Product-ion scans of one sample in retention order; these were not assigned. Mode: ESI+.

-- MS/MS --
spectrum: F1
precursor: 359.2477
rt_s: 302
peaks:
105.0797	29
109.0671	27
131.0878	26
152.0555	21
171.1172	44
181.0993	22
185.1278	23
191.1066	25
199.1063	33
221.1310	21
230.9024	22
233.1263	22
267.1762	29
279.1543	27
281.1554	21
289.1690	21
292.8966	22
296.7668	24
303.1716	22
311.1600	100
315.1516	29
315.1854	31
341.2068	46
357.2045	65
357.2587	27

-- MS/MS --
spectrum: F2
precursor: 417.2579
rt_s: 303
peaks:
167.0665	17
168.0678	14
175.0680	10
178.0980	13
179.0658	15
180.0740	16
195.0952	10
199.0729	27
218.1222	11
219.0976	100
220.1004	33
233.1151	10
245.1129	69
245.1619	10
259.1296	58
260.1319	14
261.1816	11
269.1139	11
275.1219	12
285.1494	12
312.1982	10
313.1767	37
314.1823	17
348.2010	11
359.2193	11
371.1815	53
372.1838	22
389.1537	10

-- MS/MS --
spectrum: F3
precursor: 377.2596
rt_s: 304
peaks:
150.0647	9
193.1203	9
199.1118	7
203.1023	8
203.1371	7
207.1358	6
217.1346	6
223.1237	6
235.1314	20
247.1676	10
250.1509	7
259.1692	6
261.1481	6
262.1461	6
263.1620	6
275.1624	12
276.1288	8
287.1579	6
288.1666	19
289.1735	19
290.1859	22
301.1760	7
331.1873	45
332.1891	13
359.2192	14
360.2233	11
361.2317	7
375.2142	100

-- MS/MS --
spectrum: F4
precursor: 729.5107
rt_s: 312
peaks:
174.0959	4
187.0707	5
221.0581	4
228.1380	4
246.1664	4
275.1581	5
288.1718	4
290.1838	6
291.1998	4
308.1225	4
329.1742	17
347.1745	8
354.1792	4
357.1891	5
359.2197	25
360.2256	6
361.2313	8
362.2427	6
363.2141	12
364.2123	7
375.2129	72
376.2152	16
377.2279	100
378.2315	30
391.2130	9
393.2221	16
394.2191	11
513.2606	4

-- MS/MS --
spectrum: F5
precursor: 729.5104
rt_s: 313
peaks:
88.0669	7
187.0798	7
206.0834	7
218.1300	6
223.1292	10
230.1744	8
245.1777	6
249.1573	8
273.1116	7
289.0069	7
315.1837	7
323.1507	6
329.1696	22
329.2065	13
358.2070	8
359.2165	33
360.2205	15
361.2264	9
363.2106	47
364.2142	14
375.2132	100
376.2161	23
377.2273	47
378.2334	19
391.2130	9
393.2235	21
394.2274	8
467.1907	7

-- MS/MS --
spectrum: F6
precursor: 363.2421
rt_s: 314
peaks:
95.0482	15
107.0514	18
141.0672	14
171.1104	15
180.0967	17
181.0862	15
182.1106	15
183.0813	16
203.1402	19
209.1285	15
211.1131	23
219.1511	15
223.1429	18
225.1274	16
231.1417	15
253.1911	16
261.1563	15
269.1143	15
273.1742	19
275.8547	15
279.2363	16
286.1083	15
289.1766	37
315.1954	22
323.1652	16
331.6774	15
343.1844	16
361.2336	100

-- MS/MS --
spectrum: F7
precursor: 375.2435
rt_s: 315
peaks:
119.0853	4
145.0999	5
159.1172	5
164.1237	4
187.0735	13
195.1344	5
199.1111	4
207.0967	9
213.1304	4
247.1269	8
259.1771	5
267.1806	5
287.1578	8
289.1718	4
290.1860	11
301.1760	8
315.1908	6
329.1713	100
330.1743	25
331.1833	9
332.1379	4
333.1989	4
341.2111	6
357.1999	10
358.2134	18
359.2170	11
360.2257	7
373.1941	6

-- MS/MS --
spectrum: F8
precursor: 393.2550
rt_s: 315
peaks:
135.0798	14
155.1083	16
163.1055	10
165.0925	10
187.0706	14
193.0835	14
205.0849	73
206.0853	14
223.1286	27
224.1289	13
234.1587	26
235.1298	26
247.0841	9
247.1329	10
249.1407	14
275.1618	27
289.1758	11
295.1491	13
307.1517	19
329.1719	56
330.1715	9
347.1821	100
348.1868	45
349.1807	11
359.2184	89
360.2210	20
376.2032	10
391.2467	19

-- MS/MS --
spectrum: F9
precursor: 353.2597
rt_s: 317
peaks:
105.0698	10
121.0647	11
133.0669	10
133.0996	15
135.0809	10
135.1138	10
149.0936	13
153.0912	21
157.0986	15
159.0797	11
177.1301	10
183.1164	11
193.1214	14
199.1325	26
200.1380	13
217.1460	19
233.1527	18
265.1779	12
271.1669	15
273.1817	26
279.1953	10
289.1792	30
290.1819	14
307.1891	14
307.2205	10
319.2251	100
335.2249	17
336.2256	10

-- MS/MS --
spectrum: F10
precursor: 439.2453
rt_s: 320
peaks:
121.0983	21
133.0701	19
141.0689	19
171.1160	17
173.0785	21
177.0549	19
185.1014	24
199.1330	17
205.0967	19
215.0642	21
225.0652	19
233.0856	20
235.1295	100
273.1353	21
273.1847	19
285.1034	24
287.0590	19
289.1566	20
289.1801	33
305.1440	19
323.1981	19
359.2202	26
391.2242	18
409.1839	21
424.1889	22
434.8830	19
436.2120	18
437.2393	34

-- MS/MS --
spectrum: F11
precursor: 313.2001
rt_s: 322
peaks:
107.0477	47
121.0635	63
135.0380	79
135.0819	53
139.0752	59
145.0569	45
149.0239	55
165.0755	60
171.1189	71
174.0889	55
175.1960	53
181.1244	48
235.1283	100
237.1443	54
239.1373	52
244.9141	46
247.1427	55
247.2417	87
251.0971	46
251.1872	56
265.1837	85
269.1447	57
271.1071	45
275.1655	53
293.2014	45
295.1720	64
311.1591	64
311.3055	60

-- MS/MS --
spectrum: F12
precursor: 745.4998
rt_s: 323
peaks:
119.0423	9
165.0212	9
173.1004	8
235.1277	13
239.0573	9
275.1588	18
281.0760	9
283.1283	8
313.1767	14
334.1732	8
359.2153	10
363.2489	8
375.2121	100
375.2943	8
376.2166	27
377.2253	25
378.2553	10
379.2381	11
385.2244	8
389.2265	10
393.2213	23
395.2666	8
405.1611	8
436.2336	9
440.2202	12
554.6641	8
727.5002	8
728.4774	8

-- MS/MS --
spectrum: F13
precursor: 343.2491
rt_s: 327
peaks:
107.0480	50
117.0711	55
119.0839	40
121.0617	44
143.0844	40
144.0930	54
165.1013	44
169.0976	40
171.0778	45
171.1172	40
181.1223	49
193.0218	40
195.1049	40
197.0931	44
199.1481	39
211.0568	40
215.1470	45
236.1287	45
245.1111	43
250.1622	42
251.1811	52
265.1579	45
275.1069	40
277.0611	41
295.1683	55
298.1866	42
300.1592	100
341.1824	47

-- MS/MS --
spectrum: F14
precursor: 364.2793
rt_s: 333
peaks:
95.0860	59
100.9726	32
107.0854	28
114.9086	34
131.0768	28
137.1024	39
141.0732	36
154.0365	32
165.1466	27
169.0980	31
175.0337	30
187.1307	29
189.0220	27
189.0942	33
191.1053	36
197.0619	38
198.0996	27
203.1733	30
207.1180	28
221.0812	27
223.1335	37
247.0784	29
265.2266	29
289.1704	36
301.2032	31
313.2080	29
361.2348	51
362.2382	100

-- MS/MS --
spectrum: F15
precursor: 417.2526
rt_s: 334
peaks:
179.0655	54
180.0702	16
181.0830	16
203.1111	20
207.0981	20
209.0789	20
217.1161	30
218.1252	18
219.1009	20
233.1145	92
235.0955	27
245.1146	21
247.1295	21
275.1683	19
285.1437	51
287.1607	24
291.1188	100
299.1595	76
313.1786	27
329.1688	24
331.1490	42
337.2354	22
338.2402	17
371.1826	22
373.1955	23
383.2159	44
399.2139	17
401.2296	20

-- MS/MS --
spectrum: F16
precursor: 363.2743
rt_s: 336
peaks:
111.0402	14
111.0822	16
116.0442	13
119.0822	13
129.0933	13
130.0719	13
132.0539	19
135.0772	15
146.1120	14
151.1141	14
159.1193	13
165.0675	14
183.1146	18
203.8720	14
219.1417	13
222.1361	13
273.1936	14
281.1891	23
283.1276	14
300.2044	16
303.2066	13
315.1898	13
327.2432	14
330.2655	15
345.2362	15
347.2585	18
361.1684	13
361.2354	100

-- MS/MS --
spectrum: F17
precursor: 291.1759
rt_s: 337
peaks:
105.0708	13
109.0632	8
111.0789	15
116.1021	8
123.0821	8
137.0979	8
140.1033	13
145.0996	10
149.0219	13
158.1037	8
160.1310	82
163.1134	13
173.1068	10
174.1347	8
175.1160	12
185.0939	8
185.1278	8
187.1486	10
189.1645	14
191.1060	14
230.1982	9
247.1350	8
247.1653	8
255.0846	8
269.1106	8
273.1825	12
273.2119	15
289.1766	100

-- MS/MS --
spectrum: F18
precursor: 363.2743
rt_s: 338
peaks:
107.0875	18
123.1180	13
136.0838	13
141.0734	15
151.1115	14
156.0611	17
159.1151	13
161.0944	21
167.1063	18
191.1402	13
197.1309	19
203.1366	14
219.1358	14
226.9578	17
232.1472	13
239.0927	14
253.1432	16
254.1954	14
260.1471	18
261.0433	15
275.2003	25
293.2067	17
315.1413	14
327.2248	31
328.2239	19
347.2534	22
348.2758	14
361.2339	100

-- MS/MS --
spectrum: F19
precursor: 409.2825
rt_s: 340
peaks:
112.0048	9
123.1225	14
129.9698	10
133.1011	10
153.0159	14
175.0761	9
193.0821	8
223.1308	9
233.0542	9
247.1299	14
248.0839	9
249.1478	16
264.1318	9
264.1585	11
273.1064	9
274.1187	10
323.1938	9
324.6658	9
331.2607	13
333.2122	9
335.2180	23
361.1419	11
367.1528	12
368.1599	10
369.2112	11
388.2639	11
393.1533	9
407.2392	100

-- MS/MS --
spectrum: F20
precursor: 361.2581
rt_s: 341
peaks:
98.9512	29
118.9476	28
121.1038	30
123.0761	29
133.9634	31
139.1114	28
141.0687	31
149.0938	39
165.1340	29
169.0982	43
171.1148	47
177.1306	31
185.0921	27
187.0819	29
193.0765	27
239.1853	33
263.2084	38
269.1216	28
269.1955	27
272.1749	27
277.2112	46
297.1762	51
299.1982	34
303.1809	34
323.1508	29
339.9002	29
354.2282	29
359.2199	100

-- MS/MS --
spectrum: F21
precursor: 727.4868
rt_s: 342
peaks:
187.0717	3
189.0843	3
201.0868	4
233.1514	4
235.1249	2
287.1255	2
301.1716	4
329.1717	34
330.1736	14
331.1847	6
347.2244	2
357.2020	3
361.2310	2
375.2134	100
376.2173	23
377.2257	14
378.2317	3
379.2476	3
393.2203	2
403.2452	3
417.2289	4
418.2257	2

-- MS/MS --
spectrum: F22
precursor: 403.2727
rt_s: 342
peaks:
167.0669	12
178.0938	11
179.0664	39
180.0706	18
207.0986	15
219.0985	21
220.1048	39
231.1341	11
232.1060	13
234.1216	18
271.1644	32
273.1456	14
274.1520	50
275.1584	13
303.1497	12
314.1820	21
315.1554	100
316.1604	22
321.2006	13
323.2235	19
332.1558	11
367.2468	15
368.2437	11
369.2353	13
385.2339	12
387.2474	17
388.2441	14
401.2293	36

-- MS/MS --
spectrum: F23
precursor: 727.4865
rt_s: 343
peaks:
187.0720	5
189.0861	4
193.0820	2
201.0849	4
223.1277	3
301.1789	3
302.1816	2
329.1708	40
330.1744	13
331.1849	5
335.2184	3
375.2130	100
376.2150	30
377.2271	12
378.2320	2
379.2452	6
417.2171	3

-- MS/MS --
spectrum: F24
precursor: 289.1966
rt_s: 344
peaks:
116.0592	46
117.0668	43
137.0558	65
141.0686	47
143.0858	40
144.0983	62
146.1156	50
149.1317	46
151.0761	44
151.1164	43
155.0831	50
155.1090	56
158.1188	73
160.1345	70
161.0954	42
161.1409	47
165.0827	46
171.0315	41
171.1199	43
173.0989	51
175.1497	51
210.2026	50
213.1674	46
215.1797	55
223.1336	46
239.1295	51
253.2475	46
273.2118	100

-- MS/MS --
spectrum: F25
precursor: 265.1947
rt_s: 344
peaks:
105.0707	20
107.0504	26
129.0683	23
136.1255	28
137.0908	24
145.1009	22
147.0443	24
151.0969	26
157.1019	22
161.1335	21
171.1356	22
177.1252	22
179.1388	29
181.1577	24
185.0460	30
185.1326	26
196.0910	29
199.1487	23
204.1532	20
207.1067	26
221.1549	100
224.0590	23
224.1603	22
238.1581	27
241.0760	21
245.0456	24
253.0766	25
259.0824	79

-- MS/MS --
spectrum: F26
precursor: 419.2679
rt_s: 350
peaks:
136.0861	7
161.0601	7
164.0616	7
179.0683	10
191.1429	9
193.0951	8
194.0920	12
207.0988	14
219.0982	100
220.1005	10
233.1239	12
247.0942	9
247.1277	18
261.1502	15
263.1322	10
273.1433	42
287.1619	11
289.1420	12
290.1506	8
291.1190	18
301.1447	8
313.1430	13
317.1297	12
331.1534	22
332.1564	11
375.2016	11
383.2168	12
417.2236	12

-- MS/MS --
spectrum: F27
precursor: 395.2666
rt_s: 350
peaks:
99.0403	8
117.0324	8
155.1054	9
158.0737	9
165.0904	9
191.1081	13
194.1674	8
222.1228	8
223.1296	13
235.1286	100
236.1335	11
248.1370	13
249.1453	31
261.1472	11
273.1121	10
274.1558	8
303.1994	12
307.1530	24
308.1533	11
317.2086	10
333.2036	11
346.0547	9
361.2316	63
362.2398	27
363.2285	10
363.2550	11
393.2244	12
393.2563	20

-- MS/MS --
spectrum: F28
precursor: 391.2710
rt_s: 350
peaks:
77.0409	19
110.0317	14
119.0821	20
149.0206	25
149.0967	24
153.0503	23
159.1113	15
167.0034	13
173.1303	14
177.0934	16
192.1181	15
199.1262	20
207.0967	13
213.0337	15
235.1309	34
247.1286	25
249.1452	18
250.1847	16
293.2373	14
306.2539	17
313.1680	15
323.2472	19
333.2014	32
349.1675	13
361.2267	28
377.0528	19
379.2160	14
389.2654	100

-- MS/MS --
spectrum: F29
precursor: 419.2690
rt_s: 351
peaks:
118.0368	10
167.0666	5
178.0946	16
179.0654	22
180.0665	6
193.0811	9
207.0967	5
208.1014	6
219.0984	100
220.1001	11
221.1393	5
246.1223	5
247.1304	31
257.1523	5
273.1472	29
275.1241	6
287.1567	7
289.1352	7
290.1492	7
290.1783	6
314.1301	6
319.1937	5
331.1498	18
332.1581	6
351.1832	6
385.2349	10
401.2340	5
405.2838	5

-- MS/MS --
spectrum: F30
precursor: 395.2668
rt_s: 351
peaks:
105.0707	11
135.0457	14
153.0514	11
187.0682	11
191.1897	14
194.1273	11
217.1254	10
219.0974	11
221.1126	14
223.1322	13
225.1685	11
233.1512	14
235.1295	100
236.1317	33
246.1192	12
249.1457	44
250.1482	26
295.1505	17
307.1501	42
315.2048	11
317.2029	40
343.2101	20
361.2327	84
362.2398	43
373.1447	12
377.2263	20
381.2376	11
393.2388	14

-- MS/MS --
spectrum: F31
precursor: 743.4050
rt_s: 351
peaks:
135.0789	29
172.0222	100
181.1558	27
237.1140	27
277.0767	32
279.1083	32
358.2065	32
359.1590	57
361.2317	55
362.2327	42
377.1685	43
381.2180	27
385.2373	51
387.2455	34
393.2226	31
528.3343	27
553.2404	41
557.1731	34
563.1760	32
567.2280	28
593.2244	45
613.3636	27
629.3110	39
647.3506	35
675.3019	33
679.3612	35
726.3385	44
727.3390	32

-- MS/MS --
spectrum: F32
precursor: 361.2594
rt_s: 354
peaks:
110.0714	6
111.0453	7
129.0687	6
131.0831	8
137.1305	6
145.1034	7
149.0637	6
151.0416	6
153.0528	6
169.1040	10
175.1511	10
177.0900	7
191.1435	6
215.1536	6
217.1196	10
271.1339	20
271.9976	6
272.1256	7
277.1449	6
283.1670	7
297.1765	8
299.2026	12
300.2075	9
327.2352	6
343.2249	9
345.2375	12
358.2033	7
359.2175	100

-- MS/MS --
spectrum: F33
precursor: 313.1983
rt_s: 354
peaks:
109.0727	61
121.0994	42
132.0882	48
143.0849	42
145.0602	43
149.0905	43
149.1293	48
155.0163	39
161.0980	53
165.1257	40
168.0827	43
174.0664	39
188.1095	48
191.0027	40
191.1402	45
205.1173	100
206.1228	74
213.1646	42
233.9299	46
245.1275	56
265.1815	40
266.1773	53
267.1880	45
272.2963	50
277.1416	41
286.9737	43
291.1827	45
311.1958	39

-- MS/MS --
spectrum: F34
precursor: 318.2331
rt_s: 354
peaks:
92.0562	50
117.0755	55
121.1016	48
127.1112	45
135.1140	37
141.0096	40
145.1034	42
147.1215	41
148.0765	42
163.1479	42
170.1037	39
171.1131	71
175.1103	37
175.1498	40
179.1066	40
183.1183	41
215.0077	44
216.1355	39
227.1438	36
241.1155	45
257.1873	50
263.1955	48
273.1848	40
275.1640	45
275.2003	100
277.2277	46
301.2191	68
305.2057	59

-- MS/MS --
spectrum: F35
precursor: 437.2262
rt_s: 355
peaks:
117.0315	47
124.0694	55
129.0820	63
143.0849	48
158.0013	44
165.1212	52
168.1085	47
177.0856	45
185.0921	46
205.0813	44
227.1438	52
249.1451	51
274.1549	44
275.1623	83
301.1801	49
303.1095	64
303.1580	44
307.1906	45
315.1591	47
321.1720	46
327.0870	47
335.1439	49
347.1242	84
357.2026	100
361.2294	60
379.1387	45
395.2394	46
432.2431	54

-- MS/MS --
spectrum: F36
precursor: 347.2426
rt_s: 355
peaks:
105.0698	30
119.0844	18
133.1034	14
143.0968	16
148.0814	15
157.0322	18
159.0762	28
161.1006	19
171.1140	20
173.1385	19
182.0267	20
182.1126	15
197.1333	31
199.1516	14
201.1674	17
207.1212	19
229.1547	22
231.1371	26
233.1577	37
239.1820	15
240.1864	17
249.1915	19
253.1947	28
299.2025	38
300.2050	17
345.1480	18
345.2036	31
345.2396	100

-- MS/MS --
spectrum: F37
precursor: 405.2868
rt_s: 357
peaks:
133.0804	24
141.0664	26
176.1204	23
181.1203	23
212.0823	26
217.0112	23
227.1558	24
233.1107	27
263.1619	52
275.1240	24
277.1317	25
280.8612	24
288.1752	25
299.1935	37
305.1293	25
315.1503	27
327.1291	60
329.2453	31
336.2000	39
339.0769	24
341.2408	24
352.0929	31
362.9172	26
382.1438	27
387.1433	25
387.2765	23
387.3130	25
403.2432	100

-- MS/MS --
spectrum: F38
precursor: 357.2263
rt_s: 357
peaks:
107.0526	35
109.0986	35
122.0737	34
123.0430	35
123.1247	33
145.1010	40
147.0825	33
153.1292	40
165.1275	42
175.1087	50
175.1551	35
187.1501	34
190.0982	34
191.1006	51
191.1450	36
219.1656	34
239.1673	34
257.1882	47
275.1989	48
276.1190	34
281.0847	34
289.0677	34
291.1945	38
293.1080	37
304.2234	38
309.6966	36
341.2081	100
355.1837	42

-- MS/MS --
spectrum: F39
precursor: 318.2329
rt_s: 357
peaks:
107.0814	45
115.0730	62
131.0886	58
133.1014	50
147.1119	41
153.1255	41
161.0501	43
173.1357	61
177.0909	79
183.1174	46
187.1516	58
189.0934	53
189.1235	85
204.1051	42
205.1241	42
211.1154	45
219.1791	59
233.1879	44
255.0148	44
260.9566	49
271.1942	42
273.1871	60
275.1980	100
301.0862	51
303.2238	64
309.1820	50
316.1951	58
316.2345	51

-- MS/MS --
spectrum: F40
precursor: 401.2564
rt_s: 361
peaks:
135.0787	26
149.1002	25
167.0661	37
172.9916	21
178.0948	34
179.0684	67
181.1042	21
187.1091	31
191.0495	23
219.0990	47
220.0995	29
246.1536	38
269.1468	100
270.1522	33
272.1376	28
273.1097	43
274.1516	24
275.1248	52
276.1321	29
285.1405	33
313.1399	33
315.1553	50
327.1445	35
355.1914	33
359.2180	36
383.2192	45
385.2317	26
386.2383	31

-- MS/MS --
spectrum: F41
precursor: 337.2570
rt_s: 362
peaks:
92.0830	7
111.0444	7
115.0559	6
128.9373	6
133.1079	7
134.0693	5
137.0676	7
143.0867	5
145.1058	5
161.0946	5
163.0754	5
165.1237	7
168.0595	6
199.1179	8
205.0927	6
212.0996	7
243.1779	6
247.1663	7
248.1183	6
274.1779	5
275.1946	7
289.1708	6
291.1919	9
318.2064	6
319.2202	8
321.2365	7
335.1253	100
335.2205	19

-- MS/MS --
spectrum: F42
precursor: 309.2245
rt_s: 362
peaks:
91.0584	9
95.0822	9
107.0834	20
110.0310	24
121.0642	13
122.0648	11
125.0199	10
138.0618	12
147.1154	9
147.1336	9
149.0224	13
151.0358	8
163.1250	11
173.1357	9
180.1066	8
194.1287	43
209.1208	11
235.1299	100
237.1335	13
243.2090	13
248.1747	9
261.2157	13
263.1406	11
269.1106	9
271.0892	9
291.1923	24
292.2027	9
307.2594	14

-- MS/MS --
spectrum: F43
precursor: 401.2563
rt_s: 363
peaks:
70.0742	28
95.0550	35
105.0687	37
147.1191	22
171.1252	23
173.0649	23
178.1039	50
179.0373	22
179.0670	45
191.1430	22
219.0992	100
228.1474	32
259.1241	30
268.1419	24
269.1546	91
271.1660	41
273.1410	29
275.1243	36
275.1970	23
283.2663	39
299.1665	34
313.1392	27
323.9453	29
329.1885	29
335.1262	47
383.2193	53
384.2232	29
399.2191	64

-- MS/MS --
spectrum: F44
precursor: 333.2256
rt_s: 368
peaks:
95.0821	13
133.0688	16
147.1190	24
151.0748	19
161.0956	13
165.0529	31
167.1026	13
177.1464	13
189.0385	15
195.1864	14
209.1162	21
232.1422	100
235.1346	16
246.1566	56
251.1775	13
255.0952	17
263.2356	18
264.1298	35
272.1802	13
273.1432	23
274.1448	13
285.0363	16
287.1620	60
288.1691	15
295.0187	13
299.1897	13
315.1907	30
331.2603	16

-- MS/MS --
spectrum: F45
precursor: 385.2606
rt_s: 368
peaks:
120.0897	23
136.0953	30
165.0929	28
175.0733	26
177.0140	25
180.0505	30
196.1802	26
215.1823	26
221.0428	27
228.9618	26
235.1327	26
237.1304	25
251.1586	27
256.0675	29
257.0652	27
257.1077	32
269.1431	24
275.1606	33
283.2070	23
303.1959	23
309.2040	34
325.1318	29
333.1792	40
341.1228	28
342.2337	30
343.2063	24
348.2645	29
383.2176	100

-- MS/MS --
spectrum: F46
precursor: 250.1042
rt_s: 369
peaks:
91.0584	41
119.0908	54
121.0994	85
129.0683	42
135.1164	74
136.1255	52
139.0385	60
161.1383	47
163.1088	83
163.1461	49
168.9532	42
173.0098	41
189.0987	50
195.1377	41
203.1053	44
207.1325	55
207.1668	75
208.0930	49
214.1101	100
218.0970	44
229.0852	45
231.1017	42
233.1026	43
233.1543	45
235.0605	41
235.1641	49
239.0557	43
248.1840	49

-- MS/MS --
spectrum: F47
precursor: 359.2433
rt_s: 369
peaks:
109.0673	11
117.0668	11
143.0682	17
161.0954	12
166.0558	12
179.0692	9
191.0674	100
192.0731	12
215.1377	33
234.1585	11
235.1297	69
236.1322	10
237.1396	12
245.1129	11
257.1106	10
269.1921	12
274.1891	26
291.1962	10
301.1384	60
301.2116	10
302.1421	21
312.1948	16
315.1940	16
318.2440	10
341.2048	22
342.2082	12
343.2176	11
357.2047	38

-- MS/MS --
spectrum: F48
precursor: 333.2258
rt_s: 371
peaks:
105.0673	13
147.0797	14
147.1152	11
149.0923	11
163.1107	9
174.1058	9
191.1005	18
193.1567	14
195.0973	11
199.1460	9
206.1262	51
207.0995	24
225.1816	9
232.1424	77
235.1245	24
245.1489	20
245.2223	19
247.1290	21
253.0947	22
263.2321	10
273.1455	87
274.1477	26
279.2293	13
287.0310	10
287.1609	100
315.1902	20
318.2116	9
331.2249	10

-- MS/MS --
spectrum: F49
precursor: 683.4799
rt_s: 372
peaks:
132.0905	60
137.0233	57
157.0197	72
165.1263	61
175.0076	60
177.1359	66
177.1624	56
181.1256	72
213.0919	66
222.1597	84
247.1381	57
248.2092	81
257.0557	62
287.0816	68
288.2359	63
289.1725	67
303.1898	62
307.1898	63
333.2085	84
363.2223	57
371.1620	61
377.2294	78
382.6573	58
405.2580	100
407.3176	96
463.2642	78
575.3665	65
681.2701	58

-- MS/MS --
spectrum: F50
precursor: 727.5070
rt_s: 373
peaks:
123.0827	26
147.0250	24
183.1102	29
200.0987	26
221.0814	24
232.1375	23
233.1160	44
235.0238	23
250.1253	23
257.7900	23
287.1659	27
294.0558	24
297.1350	25
315.1872	24
331.1845	39
333.2043	43
359.2171	37
372.2151	23
375.2109	51
376.2110	25
377.2227	34
385.2434	38
419.2385	100
420.2401	45
421.2507	28
483.2375	25
599.3054	23
711.4119	37

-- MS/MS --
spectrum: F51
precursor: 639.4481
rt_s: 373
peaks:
117.0668	16
160.9969	16
162.9699	14
175.1445	16
193.0875	14
215.1068	14
218.1265	16
247.1335	15
260.1021	14
273.1365	17
275.1607	21
293.2305	16
301.1382	40
302.1467	15
303.1916	26
315.2048	15
316.2090	14
328.2324	18
333.2023	31
341.2129	27
358.2319	29
359.2196	100
360.2232	28
361.2326	28
369.9879	15
370.2022	17
619.5596	14
636.4349	14

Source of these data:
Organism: Cyanobacteria
Instrument: maXis
Preparation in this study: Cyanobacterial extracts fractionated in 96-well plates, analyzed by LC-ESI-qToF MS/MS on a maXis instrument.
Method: LC-ESI-qToF MS/MS, maXis
Project: Cyanobacteria
MassIVE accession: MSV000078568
